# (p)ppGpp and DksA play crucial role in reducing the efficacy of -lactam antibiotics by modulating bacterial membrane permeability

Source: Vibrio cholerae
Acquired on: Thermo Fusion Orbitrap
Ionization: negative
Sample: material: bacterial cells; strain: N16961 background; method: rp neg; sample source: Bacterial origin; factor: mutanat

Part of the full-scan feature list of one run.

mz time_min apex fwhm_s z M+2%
387.1146 10.21 8.6e3 11 - -
218.9886 10.24 1.1e4 37 - -
778.5075 10.27 1.1e4 30 - -
223.0000 10.27 1.1e4 115 - -
285.2072 10.30 1.4e4 7 - -
207.1027 10.30 8.2e3 25 - -
127.0011 10.33 9.4e3 108 - -
207.0050 10.33 8.0e3 101 - -
208.9843 10.33 6.7e3 14 - -
377.2731 10.36 1.8e4 71 - -
143.0712 10.36 6.2e3 14 - -
497.0239 10.36 6.0e3 20 - -
298.5212 10.39 1.5e4 7 - -
355.1117 10.39 1.3e4 11 - -
549.2450 10.39 5.6e3 14 - -
986.6532 10.42 8.8e3 7 - -
159.0662 10.42 6.9e3 89 - -
382.9950 10.42 6.4e3 18 - -
297.2176 10.45 1.5e4 11 - -
117.0555 10.45 6.6e3 30 - -
627.0278 10.48 6.3e3 16 - -
231.0060 10.48 5.9e3 34 - -
321.1531 10.51 1.3e4 21 - -
182.9886 10.51 1.0e4 23 - -
650.4407 10.51 7.8e3 7 - -
633.0357 10.51 7.7e3 14 - -
735.4819 10.51 6.9e3 21 - -
483.2633 10.51 6.7e3 12 - -
148.9187 10.51 6.6e3 25 - -
804.4649 10.51 6.5e3 16 - -
469.0101 10.51 6.4e3 14 - -
137.0355 10.51 6.4e3 37 - -
394.9949 10.51 6.2e3 27 - -
575.0150 10.51 5.7e3 14 - -
785.4588 10.54 1.2e4 50 - -
295.2281 10.54 1.1e4 11 - -
617.4189 10.54 9.9e3 21 - -
731.4871 10.54 9.9e3 32 - -
329.0036 10.54 7.3e3 66 - -
267.0063 10.54 7.0e3 64 - -
503.0153 10.54 6.5e3 12 - -
348.9931 10.54 6.4e3 16 - -
229.1082 10.54 6.4e3 62 - -
339.0086 10.54 5.5e3 11 - -
619.4346 10.57 2.2e4 41 1 -
892.4547 10.57 7.0e3 21 - -
712.4930 10.57 7.0e3 14 - -
589.0108 10.57 6.5e3 12 - -
577.0114 10.57 6.2e3 12 - -
543.0078 10.57 6.2e3 35 - -
843.5141 10.57 6.0e3 11 - -
871.4747 10.57 5.6e3 12 - -
813.4902 10.60 2.2e4 59 1 -
676.4930 10.60 1.4e4 32 - -
139.0763 10.60 1.2e4 44 - -
696.4804 10.60 1.1e4 32 - -
661.4644 10.60 1.0e4 28 - -
379.0007 10.60 9.0e3 96 - -
657.4504 10.60 8.9e3 23 - -
186.9987 10.60 6.7e3 75 - -
597.0174 10.60 6.6e3 14 - -
279.1637 10.63 9.8e3 9 - -
415.0012 10.63 9.6e3 108 - -
704.4875 10.63 8.7e3 11 - -
389.0052 10.63 7.8e3 82 - -
775.5489 10.63 7.5e3 62 - -
730.5030 10.63 7.4e3 25 - -
248.9219 10.63 7.0e3 11 - -
416.9988 10.63 6.8e3 46 - -
397.0107 10.63 6.1e3 9 - -
312.9915 10.63 5.8e3 27 - -
411.0078 10.63 5.7e3 12 - -
218.9885 10.66 1.2e4 9 - -
407.2207 10.66 7.5e3 20 - -
171.0662 10.66 7.2e3 78 - -
406.9956 10.66 6.7e3 14 - -
165.0192 10.66 6.6e3 75 - -
377.0041 10.66 6.4e3 18 - -
344.9973 10.66 5.6e3 20 - -
285.0168 10.69 6.6e3 21 - -
153.8684 10.69 5.6e3 9 - -
311.1111 10.72 1.3e4 11 - -
441.1267 10.72 1.0e4 12 - -
623.3449 10.72 7.9e3 7 - -
371.1244 10.72 7.6e3 9 - -
602.4543 10.72 6.3e3 7 - -
183.0115 10.75 1.9e4 14 - -
369.1272 10.75 1.8e4 14 - -
645.3271 10.75 1.3e4 7 - -
77.9175 10.75 1.0e4 7 - -
515.1312 10.75 7.5e3 12 - -
431.5578 10.75 5.8e3 9 - -
113.2447 10.75 4.8e3 7 - -
309.7127 10.78 2.1e4 12 - -
312.6353 10.78 2.0e4 12 - -
309.7181 10.78 8.9e3 16 - -
294.1822 10.78 4.6e3 7 - -
311.1053 10.81 2.1e4 12 - -
463.2831 10.81 1.1e4 11 - -
648.4613 10.81 9.1e3 11 - -
